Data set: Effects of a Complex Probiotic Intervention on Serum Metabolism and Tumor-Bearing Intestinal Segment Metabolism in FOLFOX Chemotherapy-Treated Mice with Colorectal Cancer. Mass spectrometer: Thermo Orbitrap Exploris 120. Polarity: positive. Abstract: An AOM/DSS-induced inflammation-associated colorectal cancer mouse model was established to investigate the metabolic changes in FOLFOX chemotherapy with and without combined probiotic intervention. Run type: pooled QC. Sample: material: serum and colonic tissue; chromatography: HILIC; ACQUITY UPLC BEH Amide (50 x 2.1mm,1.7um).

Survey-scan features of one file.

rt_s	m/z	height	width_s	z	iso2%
3	74.097	1.4e7	6	-	-
13	74.096	1.5e7	12	-	-
13	369.352	6.8e6	2	-	-
15	134.060	6.4e6	5	-	-
15	684.202	5.2e6	2	-	-
15	702.213	8.9e8	3	1	51
15	628.195	8.7e8	3	1	42
15	776.232	6.3e8	3	1	59
15	850.251	3.3e8	3	1	67
15	924.270	1.3e8	3	1	77
15	998.289	5.2e7	3	-	-
15	86.248	3.2e7	2	-	-
15	78.135	2.9e7	2	-	-
15	612.163	2.8e7	2	-	-
15	86.360	2.1e7	2	-	-
15	613.164	2.1e7	2	1	21
15	78.246	1.8e7	2	-	-
15	536.165	1.7e7	3	-	-
15	94.473	1.6e7	2	-	-
15	520.139	1.5e7	3	1	13
15	429.089	1.4e7	3	1	24
15	70.022	1.4e7	3	-	-
15	86.471	1.4e7	2	-	-
15	593.158	1.3e7	3	1	28
15	687.183	1.3e7	3	-	-
15	610.184	1.3e7	3	-	-
15	656.225	1.1e7	3	1	40
15	730.244	1.1e7	3	1	51
15	582.207	1.1e7	3	1	18
15	667.176	9.9e6	2	1	31
15	663.454	9.0e6	3	1	-
15	308.025	8.7e6	3	-	-
15	359.028	8.2e6	3	1	-
15	760.200	7.9e6	3	1	-
15	86.582	6.3e6	2	-	-
15	78.357	6.3e6	2	-	-
15	633.151	6.3e6	3	1	35
15	736.543	6.3e6	2	1	-
15	649.124	5.9e6	3	1	-
15	804.262	5.7e6	3	1	66
15	322.077	5.7e6	3	-	-
15	102.697	5.6e6	3	-	-
15	836.198	5.3e6	2	-	-
15	505.086	5.0e6	3	-	-
15	723.143	4.9e6	3	1	44
15	241.074	4.8e6	3	-	-
15	764.178	4.8e6	2	-	-
15	431.067	4.5e6	3	1	-
15	838.197	4.5e6	2	-	-
15	763.182	4.5e6	2	-	-
15	503.107	4.5e6	2	1	-
15	521.117	4.4e6	2	-	-
15	102.808	4.2e6	3	-	-
15	70.133	4.2e6	3	-	-
15	707.169	4.1e6	3	-	-
15	741.195	4.1e6	3	-	-
15	415.037	4.1e6	3	-	-
15	579.104	3.9e6	3	-	-
15	94.806	3.9e6	2	-	-
15	700.253	3.7e6	2	-	-
15	708.169	3.6e6	3	3	-
15	642.209	3.5e6	2	-	-
15	834.219	3.4e6	3	1	-
15	797.160	3.3e6	3	1	65
16	554.176	4.0e8	3	1	34
16	371.101	2.8e8	3	1	18
16	338.342	1.6e8	3	-	-
16	445.120	7.6e7	3	1	22
16	463.131	6.5e7	3	1	29
16	223.064	5.5e7	3	-	-
16	999.289	5.3e7	3	1	50
16	355.070	5.2e7	3	1	16
16	429.373	4.5e7	3	-	-
16	297.082	4.1e7	3	-	-
16	299.062	3.0e7	3	1	15
16	480.157	2.8e7	2	1	-
16	519.139	2.6e7	3	-	-
16	430.378	2.5e7	3	1	-
16	538.147	2.4e7	3	-	-
16	248.059	2.4e7	3	-	-
16	1073.309	1.9e7	3	1	66
16	1072.308	1.8e7	3	-	-
16	539.146	1.7e7	3	-	-
16	369.351	1.6e7	2	1	-
16	658.540	1.3e7	3	-	-
16	167.055	1.2e7	3	-	-
16	636.556	1.1e7	3	-	-
16	445.368	9.1e6	3	1	-
16	682.540	8.4e6	3	1	-
16	298.082	8.1e6	3	-	-
16	225.043	8.0e6	3	-	-
16	680.480	7.8e6	3	1	-
16	684.556	7.5e6	3	-	-
16	920.769	6.7e6	3	1	-
16	896.770	6.4e6	3	1	-
16	389.112	6.4e6	3	1	-
16	224.064	6.3e6	3	-	-
16	225.061	6.3e6	3	-	-
16	1148.325	6.0e6	3	1	39
16	149.045	5.8e6	3	-	-
